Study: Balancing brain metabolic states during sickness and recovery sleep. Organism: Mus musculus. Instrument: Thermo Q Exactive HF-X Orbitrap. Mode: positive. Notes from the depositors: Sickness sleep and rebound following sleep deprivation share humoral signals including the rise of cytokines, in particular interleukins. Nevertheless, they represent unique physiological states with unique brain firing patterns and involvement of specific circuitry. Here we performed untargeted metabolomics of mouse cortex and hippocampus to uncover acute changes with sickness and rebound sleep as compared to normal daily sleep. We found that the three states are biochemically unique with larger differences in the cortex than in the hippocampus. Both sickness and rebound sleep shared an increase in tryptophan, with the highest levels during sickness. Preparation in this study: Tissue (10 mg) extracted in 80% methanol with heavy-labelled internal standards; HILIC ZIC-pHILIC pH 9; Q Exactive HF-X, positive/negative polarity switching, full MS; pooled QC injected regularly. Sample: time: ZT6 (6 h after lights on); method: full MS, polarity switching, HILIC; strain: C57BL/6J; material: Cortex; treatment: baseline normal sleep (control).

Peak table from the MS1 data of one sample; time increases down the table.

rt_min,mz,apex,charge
5.95,204.1167,1.2e6,-
5.95,83.0603,9.1e5,-
5.95,193.1335,5.5e5,-
5.95,204.1152,4.6e5,-
5.95,242.1578,3.1e5,-
5.96,201.0869,7.2e5,-
5.96,240.1420,6.2e5,-
5.96,139.1064,3.4e5,-
5.96,205.0816,3.3e5,-
5.96,377.2501,3.2e5,-
5.98,85.0283,2.1e6,-
5.98,204.1459,1.1e6,-
5.98,350.2061,4.6e5,-
5.98,313.1753,4.1e5,-
5.98,343.1890,3.1e5,-
6.00,212.1196,9.8e5,-
6.00,370.2330,3.2e5,-
6.02,138.1157,2.7e6,-
6.04,139.1323,6.0e5,-
6.04,118.0963,5.9e5,-
6.06,214.0906,5.4e6,-
6.06,125.0709,3.9e6,-
6.06,204.1185,1.7e6,-
6.06,204.1175,1.5e6,-
6.06,144.9821,1.2e6,-
6.06,212.0893,1.2e6,-
6.06,145.0495,1.0e6,-
6.06,212.0889,9.6e5,-
6.06,84.0444,7.8e5,-
6.06,116.0705,7.6e5,-
6.06,205.1206,6.0e5,-
6.06,204.1066,2.6e5,-
6.08,204.1455,9.8e5,1
6.08,144.1018,6.4e5,-
6.08,206.1295,6.1e5,-
6.08,212.0868,5.1e5,-
6.08,239.1059,3.2e5,-
6.08,132.1051,2.6e5,-
6.10,157.0607,2.2e6,-
6.12,125.0709,3.7e6,-
6.12,339.1636,9.9e5,-
6.12,144.1383,3.8e5,-
6.13,223.0341,7.6e5,-
6.13,332.1463,5.8e5,-
6.15,135.1015,2.7e6,-
6.15,304.1152,5.0e5,-
6.15,279.0293,3.4e5,-
6.19,98.0713,9.1e5,-
6.19,140.0818,7.5e5,-
6.19,122.0712,7.1e5,-
6.19,268.1037,6.6e5,-
6.19,113.0709,5.9e5,-
6.19,110.0713,5.4e5,-
6.19,112.0869,5.4e5,-
6.19,126.0662,4.8e5,-
6.19,136.0870,4.6e5,-
6.19,125.0822,3.6e5,-
6.19,202.1082,3.6e5,-
6.19,206.1030,2.8e5,-
6.21,84.0556,9.9e5,-
6.21,209.1034,2.9e5,-
6.23,137.0584,5.8e5,-
6.23,161.0960,3.4e5,-
6.25,201.0521,5.1e6,-
6.25,125.0709,3.5e6,-
6.25,137.0422,6.6e5,-
6.25,186.1124,2.5e5,-
6.27,135.1015,2.8e6,-
6.28,372.1509,2.5e6,1
6.28,124.0968,2.2e6,-
6.28,270.0851,4.0e5,-
6.28,212.1044,2.8e5,-
6.28,419.3149,2.7e5,-
6.30,407.1993,2.5e6,1
6.30,537.1682,1.8e6,1
6.30,138.0428,1.7e6,-
6.30,291.0696,1.3e6,1
6.30,307.0435,7.4e5,-
6.30,139.1222,6.2e5,-
6.30,559.1501,3.9e5,-
6.30,480.1752,3.5e5,-
6.30,119.0352,3.0e5,-
6.30,383.2171,2.9e5,-
6.30,67.2713,2.7e5,-
6.32,86.0964,5.3e6,-
6.32,400.1822,8.5e5,-
6.32,91.1069,4.6e5,-
6.32,110.0349,3.4e5,-
6.32,67.2707,3.3e5,-
6.34,138.1157,2.4e6,-
6.34,212.0693,8.5e5,-
6.34,119.0855,3.8e5,-
6.36,210.1336,2.3e6,-
6.36,175.0713,1.5e6,-
6.36,146.9803,5.8e5,-
6.36,199.0634,2.9e5,-
6.38,352.1234,3.4e5,-
6.40,133.0720,1.4e6,-
6.40,139.1211,9.5e5,-
6.40,139.1233,3.6e5,-
6.42,201.0521,5.1e6,-
6.42,104.0528,8.1e5,-
6.42,102.1277,4.6e5,-
6.44,122.0811,2.2e6,-
6.44,83.0603,8.7e5,-
6.45,173.0920,3.8e5,-
6.47,109.0633,3.9e6,-
6.47,248.1490,2.7e6,1
6.47,139.0502,1.7e6,-
6.47,392.1479,1.5e6,1
6.47,356.1164,7.2e5,-
6.47,156.0559,7.2e5,-
6.47,156.0683,5.4e5,-
6.47,424.1521,3.6e5,-
6.47,119.0161,2.9e5,-
6.49,155.0750,1.8e6,1
6.49,284.2944,1.2e6,1
6.49,156.0765,6.0e5,-
6.49,102.0549,4.9e5,-
6.49,100.0504,4.3e5,-
6.49,195.1227,4.1e5,-
6.49,350.1028,3.3e5,-
6.49,156.0779,2.8e5,-
6.51,156.0874,9.0e5,-
6.53,155.0688,5.0e6,-
6.53,190.1073,4.0e6,-
6.53,151.0616,2.3e6,1
6.53,159.0651,4.5e5,-
6.53,151.0577,3.6e5,-
6.53,192.0865,3.5e5,-
6.55,212.0983,1.9e6,-
6.55,107.0653,9.4e5,-
6.55,157.0714,7.5e5,-
6.55,140.0442,6.7e5,-
6.55,91.0397,4.0e5,-
6.55,134.0351,3.8e5,-
6.57,109.0633,4.6e6,-
6.57,222.1252,7.3e5,-
6.57,367.1594,4.6e5,-
6.57,304.2478,3.5e5,-
6.57,135.0275,2.7e5,-
6.59,125.0709,3.1e6,-
6.59,132.1019,2.6e6,-
6.60,158.0448,4.0e5,-
6.60,139.1117,3.5e5,-
6.64,190.1073,3.9e6,1
6.64,127.1229,2.9e5,-
6.64,186.2216,2.6e5,-
6.66,224.1127,3.8e6,1
6.66,212.0895,1.0e6,-
6.66,268.1037,4.0e5,-
6.68,214.0907,5.2e6,-
6.68,261.1442,4.1e5,-
6.70,135.1015,2.6e6,-
6.70,379.0550,2.9e5,-
6.72,246.1301,6.1e5,2
6.72,491.2527,3.9e5,1
6.74,124.0869,5.7e6,-
6.74,125.0709,3.0e6,-
6.74,234.0769,2.2e6,-
6.74,315.1580,7.6e5,1
6.74,250.0507,5.7e5,-
6.74,212.0680,4.9e5,1
6.74,212.1108,2.9e5,-
6.76,212.1183,5.9e5,-
6.77,122.0811,2.6e6,-
6.77,140.1433,1.1e6,1
6.77,206.1387,3.7e5,-
6.77,203.1027,3.3e5,-
6.79,245.1606,6.2e5,-
6.79,207.0975,2.8e5,-
6.79,218.1135,2.8e5,-
6.81,113.0345,2.9e5,-
6.83,416.1844,2.7e5,-
6.85,125.0709,2.9e6,-
6.85,146.0600,9.2e5,-
6.85,455.1800,5.6e5,1
6.85,144.0808,5.6e5,-
6.85,118.0651,5.0e5,-
6.85,159.0916,3.5e5,-
6.85,487.1776,3.5e5,-
6.85,227.0788,3.2e5,-
6.85,225.1312,2.8e5,-
6.85,132.0807,2.7e5,-
6.85,295.1284,2.6e5,-
6.89,126.0549,4.6e5,-
6.89,180.0866,2.5e5,-
6.91,204.0866,2.8e6,1
6.91,222.0970,8.4e5,1
6.91,282.0829,4.9e5,-
6.91,198.0972,3.0e5,-
6.92,125.0362,9.3e5,-
6.92,144.0655,3.9e5,-
6.92,97.0049,2.8e5,-
6.94,245.0766,2.4e6,1
6.94,186.0760,1.1e6,1
6.94,209.0556,7.8e5,-
6.94,183.0433,7.4e5,-
6.94,155.0451,4.1e5,-
6.94,312.9865,3.0e5,-
6.94,342.9239,2.7e5,-
6.94,340.0468,2.6e5,-
6.94,179.0451,2.5e5,-
6.94,338.0496,2.5e5,-
6.96,204.0532,5.2e5,-
6.96,344.9218,4.0e5,-
6.96,325.8973,3.0e5,-
6.98,713.0660,1.2e6,1
6.98,148.0968,1.0e6,-
6.98,711.0689,9.8e5,1
6.98,112.0868,6.2e5,-
6.98,72.0807,4.4e5,-
6.98,268.1036,4.2e5,-
6.98,84.0556,3.7e5,-
6.98,102.0662,2.7e5,-
7.00,313.9828,1.1e6,1
7.00,717.0599,5.8e5,-
7.00,208.0450,3.4e5,-
7.00,327.8952,3.0e5,-
7.00,228.0713,2.5e5,-
7.02,210.0610,1.0e6,-
7.02,212.0711,9.5e5,-
7.02,709.0718,5.4e5,-
7.04,124.0870,5.6e6,-
7.04,152.0566,1.6e6,-
7.04,212.0997,1.4e6,-
7.04,130.0862,1.3e6,-
7.04,141.0311,3.4e5,-
7.04,186.1851,2.6e5,-
7.04,123.0205,2.6e5,-
7.06,239.1389,4.3e6,-
7.06,122.0811,2.3e6,-
7.06,319.1133,1.7e6,1
7.06,254.0802,5.7e5,-
7.06,196.0802,4.9e5,-
7.06,174.1600,2.8e5,-
7.09,72.0807,5.4e6,1
7.11,194.1022,5.1e6,1
7.11,203.1389,5.4e5,-
7.11,335.1873,3.3e5,-
7.13,123.0967,1.5e6,-
7.13,212.0902,1.2e6,-
7.13,168.0688,4.4e5,-
7.13,116.1069,3.2e5,-
7.13,98.0964,2.6e5,-
7.13,329.1737,2.6e5,-
7.15,125.0709,3.0e6,-
7.15,134.1175,2.9e6,-
7.15,166.0723,1.1e6,-
7.15,367.1429,4.6e5,-
7.15,126.1042,3.0e5,-
7.17,84.0808,7.6e5,-
7.17,212.0772,2.5e5,-
7.17,212.1113,2.5e5,-
7.19,212.0890,1.2e6,-
7.19,446.1189,3.9e5,-
7.19,335.1097,2.5e5,-
7.21,160.0968,1.6e6,1
7.21,162.0760,1.2e6,-
7.21,282.1460,4.6e5,-
7.23,83.0603,7.0e5,-
7.25,124.0869,5.2e6,-
7.25,75.0755,1.4e6,-
7.25,175.0577,5.4e5,-
7.25,155.0103,4.8e5,-
7.25,116.0782,3.7e5,-
7.26,70.0651,2.0e6,-
7.26,205.1042,4.6e5,-
7.26,126.0661,2.8e5,-
7.30,122.0729,1.9e6,-
7.30,122.0764,3.6e5,-
7.32,122.0949,2.1e6,-
7.32,116.0802,2.0e6,1
7.34,122.0740,2.2e6,-
7.34,116.0729,2.0e6,1
7.34,122.0958,2.0e6,-
7.34,198.0889,1.9e6,1
7.34,121.0873,1.7e6,-
7.34,240.1088,9.7e5,-
7.34,122.0891,5.0e5,-
7.34,195.1226,4.3e5,-
7.34,122.0931,3.8e5,-
7.34,122.0599,3.0e5,-
7.36,333.1717,1.5e6,-
7.36,327.1579,1.3e6,1
7.36,237.1475,7.0e5,-
7.36,231.1337,4.1e5,-
7.36,243.1614,3.2e5,-
7.36,185.1172,2.5e5,-
7.38,212.0985,1.9e6,-
7.38,212.1039,5.7e5,-
7.38,141.9991,3.9e5,-
7.40,162.1123,3.2e6,-
7.40,119.0854,2.9e5,-
7.41,116.0621,6.8e5,-
7.41,116.0745,5.8e5,-
7.41,122.0770,5.8e5,-
7.41,122.0911,3.4e5,-
7.43,125.0709,2.8e6,-
7.43,116.0733,1.4e6,-
7.43,116.0748,4.0e5,-
7.43,163.0712,2.5e5,-
7.45,170.0923,5.7e6,1
7.45,231.1701,2.4e6,1
7.45,190.1436,8.8e5,-
7.45,230.0423,2.5e5,-
7.47,146.0811,4.1e6,1
7.47,213.0155,4.5e5,-
7.47,391.9600,4.5e5,-
7.49,192.0654,4.8e5,-
7.49,313.9828,4.0e5,-
7.49,97.0049,2.5e5,-
7.51,199.0364,3.3e6,-
7.51,423.1822,9.0e5,-
7.51,228.0865,3.7e5,-
7.53,216.0630,3.1e5,-
7.53,204.0979,2.6e5,-
7.55,125.0709,2.7e6,-
7.55,86.0600,1.5e6,-
7.55,302.0995,6.7e5,-
7.55,124.0999,5.0e5,-
7.55,221.0184,4.8e5,-
7.55,98.0713,3.5e5,-
7.55,277.0136,3.3e5,-
7.57,199.0365,4.5e6,1
7.57,144.9821,1.6e6,-
7.57,194.1175,9.4e5,-
7.57,162.0760,3.8e5,-
7.57,342.2018,2.5e5,-
7.57,288.2027,2.5e5,-
7.58,122.0843,4.4e6,-
7.58,239.1388,3.9e6,-
7.58,247.1651,2.3e6,1
7.60,184.0877,4.4e6,-
7.60,189.1233,2.0e6,-
7.60,162.1275,9.0e5,-
7.60,306.0804,4.9e5,-
7.60,786.1632,3.4e5,1
7.60,247.1286,3.4e5,-
7.62,203.0524,1.0e6,-
7.62,198.0972,5.9e5,-
7.62,190.0821,3.2e5,-
7.62,127.0389,2.6e5,-
7.64,212.0890,1.4e6,-
7.64,162.1185,8.5e5,-
7.64,143.0815,6.6e5,-
7.64,180.0866,5.6e5,-
7.64,212.1044,3.9e5,-
7.64,133.0607,3.6e5,-
7.64,158.0925,3.2e5,-
7.64,234.1081,2.9e5,-
7.66,138.0823,5.3e6,-
7.66,124.0869,4.9e6,-
7.66,162.1090,3.3e6,1
7.66,135.1015,3.1e6,-
7.66,191.1048,2.7e6,-
7.66,162.0990,6.9e5,-
7.66,276.1955,6.1e5,-
7.68,162.1286,3.3e6,-
7.68,162.1005,5.1e5,-
7.68,162.1055,5.0e5,-
7.68,162.1227,4.6e5,-
7.68,173.0208,4.2e5,-
7.68,155.0702,3.0e5,-
7.68,184.0827,3.0e5,-
7.68,182.1903,2.6e5,-
7.70,167.0612,5.7e6,1
7.70,102.0913,1.4e6,-
7.70,95.0491,1.0e6,-
7.70,103.0389,8.1e5,-
7.70,438.1582,7.2e5,-
7.70,215.0941,6.5e5,-
7.70,118.0650,4.7e5,-
7.70,85.0284,4.4e5,-
7.70,191.1109,3.7e5,-
7.70,538.1619,3.6e5,-
7.70,464.1427,3.3e5,-
7.70,162.7141,2.7e5,-
7.70,161.5139,2.5e5,-
7.70,365.2066,2.4e5,-
7.72,247.0574,5.4e6,1
7.72,123.0439,4.3e6,1
7.72,144.0655,3.7e6,-
7.72,224.1279,3.0e6,1
7.72,98.9841,1.4e6,-
7.72,212.1009,1.4e6,-
7.72,269.0392,1.0e6,-
7.72,275.1345,8.5e5,-
7.72,192.0864,6.6e5,-
7.72,97.0558,6.4e5,-
7.72,430.1380,4.1e5,-
7.72,117.0909,3.2e5,-
7.72,145.0862,2.8e5,-
7.72,365.1612,2.6e5,-
7.72,109.0647,2.6e5,-
7.73,130.0675,5.1e6,-
7.73,125.0507,3.4e6,-
7.73,156.0742,2.3e6,-
7.73,91.0542,1.9e6,1
7.73,147.0440,1.7e6,1
